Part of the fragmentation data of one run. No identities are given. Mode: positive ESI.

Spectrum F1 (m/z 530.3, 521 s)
70.2 = 5
116.1 = 64
119.2 = 100
133.1 = 11
415.2 = 8

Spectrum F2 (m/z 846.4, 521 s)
107.2 = 2
119.2 = 100
135.1 = 36
281.2 = 13
415.2 = 77
437.2 = 71

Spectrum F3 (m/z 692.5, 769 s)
71.2 = 5
95.2 = 16
109.2 = 15
123.2 = 12
551.5 = 100
692.5 = 37

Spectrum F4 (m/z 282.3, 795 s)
69.2 = 6
83.2 = 18
95.2 = 11
97.2 = 11
114.2 = 8
125.2 = 5
282.3 = 100

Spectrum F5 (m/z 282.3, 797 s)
69.2 = 7
83.2 = 14
95.2 = 9
97.2 = 12
111.2 = 6
135.2 = 7
149.2 = 5
247.3 = 13
265.3 = 19
282.3 = 100

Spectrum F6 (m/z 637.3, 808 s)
83.1 = 10
147.2 = 33
163.1 = 6
189.2 = 5
239.1 = 13
337.0 = 88
393.1 = 69
525.2 = 21
581.2 = 34
637.3 = 100

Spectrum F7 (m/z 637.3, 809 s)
83.1 = 9
147.2 = 28
163.1 = 3
189.2 = 5
239.1 = 16
337.0 = 96
393.1 = 64
525.2 = 26
581.2 = 33
637.3 = 100

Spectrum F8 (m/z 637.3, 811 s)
83.1 = 7
147.2 = 25
163.1 = 4
239.1 = 15
337.0 = 85
393.1 = 58
525.2 = 23
581.2 = 28
637.3 = 100

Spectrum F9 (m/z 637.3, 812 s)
83.1 = 6
147.2 = 30
163.1 = 5
239.1 = 15
337.0 = 87
393.1 = 68
469.1 = 10
525.2 = 24
581.2 = 32
637.3 = 100

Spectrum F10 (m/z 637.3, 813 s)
83.1 = 7
147.2 = 25
163.1 = 4
239.1 = 15
337.0 = 89
393.1 = 64
469.1 = 10
525.2 = 24
581.2 = 31
637.3 = 100

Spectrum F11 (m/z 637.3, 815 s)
83.1 = 6
147.2 = 25
163.1 = 6
239.1 = 15
337.0 = 82
393.1 = 60
469.1 = 9
525.2 = 22
581.2 = 31
637.3 = 100

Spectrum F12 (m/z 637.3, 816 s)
83.1 = 6
147.2 = 25
239.1 = 15
295.1 = 5
337.0 = 88
393.1 = 63
469.1 = 11
525.2 = 26
581.2 = 33
637.3 = 100

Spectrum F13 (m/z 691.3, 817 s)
81.2 = 5
95.2 = 11
109.2 = 12
123.2 = 6
268.3 = 4
551.5 = 63
691.3 = 100

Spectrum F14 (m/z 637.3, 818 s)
83.1 = 5
147.2 = 22
239.1 = 12
295.1 = 5
337.0 = 81
393.1 = 60
469.1 = 9
525.2 = 22
581.2 = 31
637.3 = 100

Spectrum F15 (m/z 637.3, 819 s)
83.1 = 5
147.2 = 23
239.1 = 13
295.1 = 5
337.0 = 83
393.1 = 60
469.1 = 10
525.2 = 23
581.2 = 31
637.3 = 100

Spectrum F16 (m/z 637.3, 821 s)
83.1 = 6
147.2 = 22
163.1 = 4
239.1 = 12
337.0 = 81
393.1 = 62
469.1 = 10
525.2 = 22
581.2 = 31
637.3 = 100

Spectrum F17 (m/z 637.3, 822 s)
83.1 = 5
147.2 = 19
239.1 = 11
337.0 = 78
338.0 = 9
393.1 = 60
469.1 = 11
525.2 = 24
581.2 = 33
637.3 = 100

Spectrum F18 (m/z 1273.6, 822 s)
525.2 = 3
581.2 = 41
637.3 = 100
1273.6 = 53

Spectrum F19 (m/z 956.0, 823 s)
525.2 = 3
581.2 = 32
637.3 = 100

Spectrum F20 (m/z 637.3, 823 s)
83.1 = 4
147.2 = 19
239.1 = 10
337.0 = 76
338.0 = 9
393.1 = 58
469.1 = 10
525.2 = 24
581.2 = 32
637.3 = 100

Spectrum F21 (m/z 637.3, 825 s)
83.1 = 7
147.2 = 27
239.1 = 14
295.1 = 5
337.0 = 94
393.1 = 70
469.1 = 11
525.2 = 26
581.2 = 31
637.3 = 100

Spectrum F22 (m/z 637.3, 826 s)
83.1 = 7
147.2 = 27
163.1 = 5
189.2 = 4
239.1 = 17
337.0 = 86
393.1 = 60
525.2 = 24
581.2 = 30
637.3 = 100

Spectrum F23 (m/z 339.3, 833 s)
81.2 = 60
83.2 = 77
85.2 = 54
93.2 = 51
95.2 = 69
97.2 = 67
121.2 = 60
135.2 = 61
303.3 = 78
321.3 = 100

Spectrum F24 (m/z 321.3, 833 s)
69.2 = 5
83.2 = 13
95.2 = 19
109.2 = 12
121.2 = 9
135.2 = 8
149.2 = 4
303.3 = 23
321.3 = 100

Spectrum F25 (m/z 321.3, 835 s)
69.2 = 7
81.2 = 14
95.2 = 20
97.2 = 16
109.2 = 11
121.2 = 9
135.2 = 8
149.2 = 4
303.3 = 22
321.3 = 100

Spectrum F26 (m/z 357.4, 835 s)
81.2 = 38
83.2 = 58
95.2 = 49
97.2 = 49
121.2 = 39
135.2 = 37
139.2 = 33
149.2 = 34
303.3 = 48
321.3 = 100

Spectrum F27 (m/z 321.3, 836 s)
69.2 = 7
81.2 = 12
83.2 = 12
95.2 = 21
97.2 = 14
109.2 = 11
121.2 = 9
149.2 = 6
303.3 = 23
321.3 = 100

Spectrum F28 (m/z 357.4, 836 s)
83.2 = 53
85.2 = 33
95.2 = 55
97.2 = 52
109.2 = 32
121.2 = 39
135.2 = 42
149.2 = 32
303.3 = 52
321.3 = 100

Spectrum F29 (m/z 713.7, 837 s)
85.2 = 6
97.2 = 7
135.2 = 6
139.2 = 7
153.2 = 7
163.2 = 6
303.3 = 11
321.3 = 27
339.3 = 100
357.4 = 23

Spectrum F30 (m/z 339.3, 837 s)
81.2 = 64
83.2 = 92
85.2 = 59
93.2 = 55
95.2 = 89
97.2 = 77
121.2 = 57
135.2 = 60
303.3 = 78
321.3 = 100

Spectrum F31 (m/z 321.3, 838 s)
69.2 = 8
83.2 = 14
95.2 = 15
97.2 = 12
109.2 = 12
121.2 = 8
135.2 = 8
149.2 = 5
303.3 = 21
321.3 = 100

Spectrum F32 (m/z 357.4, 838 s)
81.2 = 32
83.2 = 49
85.2 = 37
95.2 = 55
97.2 = 47
121.2 = 38
135.2 = 34
149.2 = 32
303.3 = 49
321.3 = 100

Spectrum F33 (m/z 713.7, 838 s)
85.2 = 7
97.2 = 6
135.2 = 6
139.2 = 7
149.2 = 6
153.2 = 6
303.3 = 11
321.3 = 27
339.3 = 100
357.4 = 22

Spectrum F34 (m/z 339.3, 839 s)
81.2 = 50
83.2 = 70
85.2 = 47
95.2 = 70
97.2 = 65
109.2 = 44
121.2 = 51
135.2 = 53
303.3 = 72
321.3 = 100

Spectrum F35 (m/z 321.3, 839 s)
83.2 = 14
95.2 = 18
97.2 = 15
109.2 = 11
111.2 = 7
135.2 = 7
163.2 = 3
191.2 = 2
303.3 = 22
321.3 = 100

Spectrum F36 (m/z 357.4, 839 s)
81.2 = 38
83.2 = 53
85.2 = 34
95.2 = 51
97.2 = 48
107.2 = 31
121.2 = 39
135.2 = 38
303.3 = 49
321.3 = 100

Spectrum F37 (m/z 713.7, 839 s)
85.2 = 7
97.2 = 6
135.2 = 6
139.2 = 6
149.2 = 6
153.2 = 7
303.3 = 11
321.3 = 28
339.3 = 100
357.4 = 21

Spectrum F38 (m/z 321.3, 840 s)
69.2 = 6
81.2 = 14
95.2 = 19
97.2 = 14
109.2 = 12
121.2 = 7
135.2 = 9
149.2 = 5
303.3 = 22
321.3 = 100

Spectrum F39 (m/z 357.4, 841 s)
81.2 = 34
83.2 = 50
85.2 = 33
95.2 = 51
97.2 = 44
109.2 = 32
121.2 = 37
135.2 = 39
303.3 = 49
321.3 = 100

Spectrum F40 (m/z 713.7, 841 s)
85.2 = 7
135.2 = 6
139.2 = 7
149.2 = 8
153.2 = 7
163.2 = 6
303.3 = 10
321.3 = 29
339.3 = 100
357.4 = 23

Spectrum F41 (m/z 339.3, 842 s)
81.2 = 74
83.2 = 90
85.2 = 60
93.2 = 55
95.2 = 87
97.2 = 91
121.2 = 63
135.2 = 72
303.3 = 72
321.3 = 100

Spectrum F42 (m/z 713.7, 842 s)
71.2 = 6
85.2 = 9
97.2 = 6
125.2 = 7
139.2 = 12
153.2 = 9
195.2 = 6
321.3 = 33
339.3 = 100
357.4 = 21

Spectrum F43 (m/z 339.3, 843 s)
71.2 = 48
83.2 = 74
95.2 = 100
97.2 = 76
109.2 = 64
121.2 = 39
135.2 = 55
149.2 = 40
303.3 = 53
321.3 = 84

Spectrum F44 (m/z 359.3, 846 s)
81.2 = 21
95.2 = 52
97.2 = 22
109.2 = 30
111.2 = 11
123.2 = 16
137.2 = 8
151.2 = 5
267.3 = 91
341.3 = 100

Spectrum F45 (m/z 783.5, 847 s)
109.2 = 26
123.1 = 30
137.1 = 68
139.1 = 23
153.1 = 18
179.2 = 29
263.2 = 100
331.2 = 31
721.5 = 22
783.4 = 24

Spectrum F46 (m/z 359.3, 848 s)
81.2 = 25
85.2 = 30
95.2 = 48
97.2 = 25
109.2 = 25
111.2 = 9
123.2 = 12
137.2 = 10
267.3 = 91
341.3 = 100

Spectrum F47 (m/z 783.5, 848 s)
109.1 = 31
123.1 = 23
137.1 = 68
139.1 = 22
179.2 = 26
263.2 = 100
331.2 = 33
625.4 = 20
721.5 = 29
783.4 = 33

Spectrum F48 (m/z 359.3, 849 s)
67.2 = 5
81.2 = 22
85.2 = 26
95.2 = 53
97.2 = 23
109.2 = 25
123.2 = 16
137.2 = 9
267.3 = 81
341.3 = 100

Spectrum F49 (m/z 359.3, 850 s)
71.2 = 18
81.2 = 21
85.2 = 25
95.2 = 53
97.2 = 23
109.2 = 29
111.2 = 11
123.2 = 16
267.3 = 88
341.3 = 100

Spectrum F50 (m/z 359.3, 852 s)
71.2 = 14
81.2 = 20
83.2 = 14
85.2 = 28
95.2 = 49
97.2 = 19
109.2 = 29
123.2 = 12
267.3 = 89
341.3 = 100

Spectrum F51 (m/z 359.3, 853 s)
67.2 = 5
81.2 = 21
95.2 = 55
109.2 = 30
123.2 = 15
137.2 = 10
267.3 = 86
341.3 = 100

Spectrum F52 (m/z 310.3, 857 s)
69.2 = 6
83.2 = 13
95.2 = 8
97.2 = 9
111.2 = 6
135.2 = 4
149.2 = 5
293.3 = 16
310.3 = 100

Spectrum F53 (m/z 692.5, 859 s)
83.2 = 14
95.2 = 25
109.2 = 16
123.2 = 11
268.3 = 8
551.5 = 100
692.5 = 31

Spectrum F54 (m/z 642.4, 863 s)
89.1 = 11
177.2 = 4
640.4 = 13
642.4 = 100

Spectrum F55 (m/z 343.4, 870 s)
69.2 = 24
71.2 = 18
83.2 = 74
85.2 = 23
97.2 = 100
111.2 = 67
125.2 = 33
139.2 = 14
153.2 = 6
181.2 = 3

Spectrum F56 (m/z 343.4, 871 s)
69.2 = 27
71.2 = 12
83.2 = 61
85.2 = 19
97.2 = 100
99.2 = 8
111.2 = 54
125.2 = 27
139.2 = 12
153.2 = 5

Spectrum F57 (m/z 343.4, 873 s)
69.2 = 27
83.2 = 67
85.2 = 22
97.2 = 100
99.2 = 7
111.2 = 63
125.2 = 30
139.2 = 10
153.2 = 8
167.2 = 4

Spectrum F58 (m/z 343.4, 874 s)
69.2 = 29
71.2 = 14
83.2 = 69
85.2 = 22
97.2 = 100
99.2 = 8
111.2 = 61
125.2 = 30
139.2 = 12
153.2 = 6

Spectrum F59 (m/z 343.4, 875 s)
69.2 = 27
71.2 = 15
83.2 = 62
85.2 = 21
97.2 = 100
111.2 = 61
113.2 = 6
125.2 = 31
139.2 = 11
153.2 = 5

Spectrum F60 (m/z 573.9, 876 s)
71.2 = 7
89.1 = 40
232.1 = 40
565.4 = 25
573.9 = 100

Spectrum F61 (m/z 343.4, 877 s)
69.2 = 32
71.2 = 17
83.2 = 64
85.2 = 22
97.2 = 100
99.2 = 6
111.2 = 63
125.2 = 35
139.2 = 11
153.2 = 7

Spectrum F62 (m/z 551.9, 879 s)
89.1 = 39
177.2 = 19
543.4 = 50
551.9 = 100

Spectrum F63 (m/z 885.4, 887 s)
91.1 = 16
119.2 = 100
377.1 = 11
455.1 = 6
495.1 = 6
649.2 = 9
689.2 = 11
767.3 = 7
807.3 = 6
885.4 = 94

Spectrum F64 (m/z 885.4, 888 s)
91.1 = 18
119.2 = 100
377.1 = 12
455.1 = 6
495.1 = 7
649.2 = 10
689.2 = 12
767.3 = 7
807.3 = 6
885.4 = 91

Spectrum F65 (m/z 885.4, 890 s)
91.1 = 16
119.2 = 100
377.1 = 12
455.1 = 7
495.1 = 7
649.2 = 10
689.2 = 11
767.3 = 8
807.3 = 7
885.4 = 87

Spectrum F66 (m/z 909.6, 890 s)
466.3 = 3
907.3 = 31
909.6 = 100

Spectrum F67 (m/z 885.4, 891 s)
91.1 = 16
119.2 = 100
377.1 = 13
495.1 = 7
571.2 = 7
649.2 = 10
689.2 = 13
767.3 = 8
807.3 = 7
885.4 = 89

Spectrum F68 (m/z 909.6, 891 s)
466.3 = 3
907.3 = 29
909.6 = 100

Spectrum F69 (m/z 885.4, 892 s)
91.1 = 17
119.2 = 100
377.1 = 11
455.1 = 6
495.1 = 6
649.2 = 10
689.2 = 12
767.3 = 8
807.3 = 6
885.4 = 83

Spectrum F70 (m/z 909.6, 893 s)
466.3 = 4
907.3 = 50
909.6 = 100

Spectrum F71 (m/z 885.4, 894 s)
91.1 = 17
119.2 = 100
377.1 = 10
495.1 = 6
649.2 = 8
689.2 = 12
767.3 = 7
807.3 = 7
882.6 = 6
885.4 = 86

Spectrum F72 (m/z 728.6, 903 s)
71.2 = 6
85.2 = 10
89.1 = 46
97.2 = 5
133.2 = 26
711.6 = 11
728.6 = 100

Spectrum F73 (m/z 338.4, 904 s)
69.2 = 4
81.2 = 4
83.2 = 12
95.2 = 8
97.2 = 11
100.2 = 5
114.2 = 6
303.3 = 8
321.3 = 21
338.4 = 100

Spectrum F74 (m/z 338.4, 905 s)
69.2 = 5
81.2 = 5
83.2 = 13
95.2 = 7
97.2 = 10
100.2 = 6
114.2 = 5
303.3 = 8
321.3 = 19
338.4 = 100

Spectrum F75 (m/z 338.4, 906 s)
69.2 = 6
81.2 = 5
83.2 = 12
95.2 = 7
97.2 = 11
100.2 = 6
114.2 = 5
303.3 = 10
321.3 = 24
338.4 = 100

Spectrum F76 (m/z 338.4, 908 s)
69.2 = 6
81.2 = 6
83.2 = 13
95.2 = 8
97.2 = 12
100.2 = 6
303.3 = 10
321.3 = 26
322.3 = 6
338.4 = 100

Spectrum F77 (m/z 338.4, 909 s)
69.2 = 7
81.2 = 6
83.2 = 13
95.2 = 8
97.2 = 12
100.2 = 6
114.2 = 6
303.3 = 11
321.3 = 27
338.4 = 100

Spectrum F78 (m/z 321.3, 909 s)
69.2 = 5
81.2 = 14
95.2 = 14
97.2 = 12
111.2 = 9
135.2 = 5
321.3 = 100

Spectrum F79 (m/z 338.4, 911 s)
69.2 = 6
81.2 = 6
83.2 = 12
95.2 = 7
97.2 = 11
100.2 = 6
114.2 = 5
303.3 = 9
321.3 = 22
338.4 = 100

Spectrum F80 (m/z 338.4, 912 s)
69.2 = 6
81.2 = 5
83.2 = 13
95.2 = 7
97.2 = 10
100.2 = 6
114.2 = 5
303.3 = 8
321.3 = 19
338.4 = 100

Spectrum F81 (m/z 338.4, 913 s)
69.2 = 7
81.2 = 7
83.2 = 14
95.2 = 9
97.2 = 13
100.2 = 6
114.2 = 6
303.3 = 9
321.3 = 20
338.4 = 100

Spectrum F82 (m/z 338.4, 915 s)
81.2 = 7
83.2 = 14
95.2 = 9
97.2 = 13
100.2 = 6
114.2 = 6
121.2 = 7
303.3 = 8
321.3 = 18
338.4 = 100

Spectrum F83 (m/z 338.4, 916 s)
69.2 = 5
81.2 = 7
83.2 = 13
95.2 = 8
97.2 = 13
107.2 = 6
114.2 = 6
303.3 = 9
321.3 = 18
338.4 = 100

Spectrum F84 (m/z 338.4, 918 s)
69.2 = 7
83.2 = 15
95.2 = 10
97.2 = 14
111.2 = 7
121.2 = 7
135.2 = 7
303.3 = 8
321.3 = 21
338.4 = 100

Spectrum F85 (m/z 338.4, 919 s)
69.2 = 7
83.2 = 16
95.2 = 10
97.2 = 14
114.2 = 7
135.2 = 5
149.2 = 4
226.3 = 3
321.3 = 19
338.4 = 100

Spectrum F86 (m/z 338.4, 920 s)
69.2 = 5
83.2 = 16
95.2 = 8
97.2 = 13
111.2 = 7
114.2 = 6
149.2 = 6
338.4 = 100

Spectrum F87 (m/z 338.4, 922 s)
83.2 = 20
95.2 = 13
97.2 = 15
109.2 = 5
114.2 = 6
338.4 = 100

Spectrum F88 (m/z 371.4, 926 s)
69.2 = 26
83.2 = 62
97.2 = 100
111.2 = 61
125.2 = 32
139.2 = 13
153.2 = 7
167.2 = 7
312.3 = 5

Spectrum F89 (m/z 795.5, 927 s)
163.2 = 4
219.2 = 14
230.2 = 100
521.3 = 5
683.4 = 5
739.4 = 5
795.5 = 36

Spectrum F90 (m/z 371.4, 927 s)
69.2 = 25
71.2 = 13
83.2 = 68
85.2 = 27
97.2 = 100
111.2 = 60
125.2 = 30
139.2 = 12
153.2 = 6
312.3 = 8

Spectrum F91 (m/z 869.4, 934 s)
119.2 = 100
263.1 = 11
341.1 = 12
395.2 = 4
555.2 = 3
869.4 = 56

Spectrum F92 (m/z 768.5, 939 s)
70.2 = 11
116.1 = 100
119.2 = 60
653.4 = 11
768.5 = 15

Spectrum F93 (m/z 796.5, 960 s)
116.1 = 100
118.2 = 68
267.3 = 4
796.5 = 17

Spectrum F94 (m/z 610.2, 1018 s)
73.1 = 62
147.1 = 38
149.1 = 31
221.1 = 51
267.0 = 45
281.1 = 42
285.0 = 39
299.1 = 34
355.1 = 100
610.2 = 74

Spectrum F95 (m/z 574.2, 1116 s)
203.1 = 17
232.1 = 100
365.1 = 56
574.2 = 3

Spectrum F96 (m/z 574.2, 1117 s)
203.1 = 17
232.1 = 100
365.1 = 56
574.2 = 3

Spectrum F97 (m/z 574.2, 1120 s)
203.1 = 18
232.1 = 100
365.1 = 55
574.2 = 3

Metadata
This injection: method: positive mode LC-MS/MS; strain: SCSIO 001680 (strain 63); material: culture supernatant and cell pellet extract; time: 12 days; medium: SM10; run type: medium control
Study: Streptomyces sp. SCSIO 001680 associated with nudibranch
Repository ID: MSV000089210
